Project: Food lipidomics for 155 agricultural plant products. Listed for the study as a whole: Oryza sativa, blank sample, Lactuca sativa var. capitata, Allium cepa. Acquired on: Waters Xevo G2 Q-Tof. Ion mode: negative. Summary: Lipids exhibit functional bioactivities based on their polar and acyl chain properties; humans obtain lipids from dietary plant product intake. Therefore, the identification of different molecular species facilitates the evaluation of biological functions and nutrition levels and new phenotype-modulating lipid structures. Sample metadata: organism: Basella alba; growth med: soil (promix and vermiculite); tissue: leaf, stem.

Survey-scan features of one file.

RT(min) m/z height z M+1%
2.24 693.454 2.7e2 - -
2.25 786.461 4.6e2 - -
2.25 855.484 2.9e2 - -
2.25 493.305 6.5e2 - -
2.25 144.926 3.1e2 - -
2.26 199.805 4.3e2 - -
2.26 320.721 2.9e2 - -
2.26 162.843 2.7e2 - -
2.26 146.964 2.7e2 - -
2.26 120.061 2.3e2 - -
2.26 148.055 3.5e2 - -
2.26 671.478 3.4e2 - -
2.26 803.474 2.1e2 - -
2.27 867.495 3.2e2 - -
2.27 550.353 2.6e2 - -
2.27 900.477 4.8e2 - -
2.29 263.890 3.1e2 - -
2.29 137.008 2.6e2 - -
2.29 671.455 2.1e2 - -
2.29 261.895 4.0e2 - -
2.29 144.882 6.0e2 - -
2.29 493.286 2.4e2 - -
2.30 786.469 3.8e2 - -
2.30 144.927 2.7e2 - -
2.31 257.823 7.4e2 - -
2.31 297.867 4.0e2 - -
2.31 299.865 3.7e2 - -
2.31 322.721 2.8e2 - -
2.31 611.383 4.7e2 - -
2.31 660.434 2.9e2 - -
2.31 732.419 2.9e2 - -
2.32 693.446 4.0e2 - -
2.32 322.714 2.6e2 - -
2.32 715.431 2.1e2 - -
2.32 823.506 3.1e2 - -
2.32 821.511 2.3e2 - -
2.32 134.037 2.1e2 - -
2.33 849.484 2.5e2 - -
2.33 839.527 2.5e2 - -
2.34 669.452 6.5e2 - -
2.34 255.820 4.0e2 - -
2.34 773.449 2.9e2 - -
2.34 792.465 2.6e2 - -
2.36 159.977 3.4e2 - -
2.36 791.471 2.2e2 - -
2.36 672.474 2.2e2 - -
2.37 708.441 3.3e2 - -
2.37 767.457 3.7e2 - -
2.37 121.037 2.8e2 - -
2.37 107.028 2.2e2 - -
2.38 197.809 5.9e2 - -
2.38 243.902 3.1e2 - -
2.38 658.418 2.2e2 - -
2.39 783.456 3.6e2 - -
2.39 259.817 2.2e2 - -
2.39 160.841 2.1e2 - -
2.39 263.894 3.3e2 - -
2.39 101.937 3.1e2 - -
2.39 144.922 2.6e2 - -
2.40 299.207 3.2e2 - -
2.40 162.839 2.2e2 - -
2.40 320.714 2.2e2 - -
2.40 756.432 4.4e2 - -
2.40 670.451 2.1e2 - -
2.41 879.421 3.4e2 - -
2.41 142.882 3.2e2 - -
2.41 255.822 3.1e2 - -
2.41 277.216 4.6e2 - -
2.41 1013.567 4.0e2 - -
2.41 611.390 3.6e2 - -
2.42 669.452 6.9e2 - -
2.42 707.433 5.0e2 - -
2.42 800.482 4.5e2 - -
2.42 638.402 3.2e2 - -
2.42 658.409 2.9e2 - -
2.42 693.444 3.4e2 - -
2.43 691.438 4.8e2 - -
2.43 757.423 4.4e2 - -
2.43 568.363 3.1e2 - -
2.43 257.822 5.9e2 - -
2.43 199.807 4.7e2 - -
2.43 691.450 3.0e2 - -
2.44 789.485 4.0e2 - -
2.44 671.470 3.2e2 - -
2.44 817.481 2.9e2 - -
2.44 756.448 2.5e2 - -
2.44 222.834 2.1e2 - -
2.45 480.314 4.1e2 - -
2.45 755.425 3.5e2 - -
2.45 697.476 2.9e2 - -
2.45 693.453 3.2e2 1 55
2.45 707.455 2.3e2 - -
2.45 1030.562 2.3e2 - -
2.46 320.711 2.9e2 - -
2.46 741.435 2.8e2 - -
2.46 322.717 3.2e2 - -
2.47 137.013 2.6e2 - -
2.47 134.895 2.3e2 - -
2.47 142.883 3.5e2 - -
2.48 662.419 3.2e2 - -
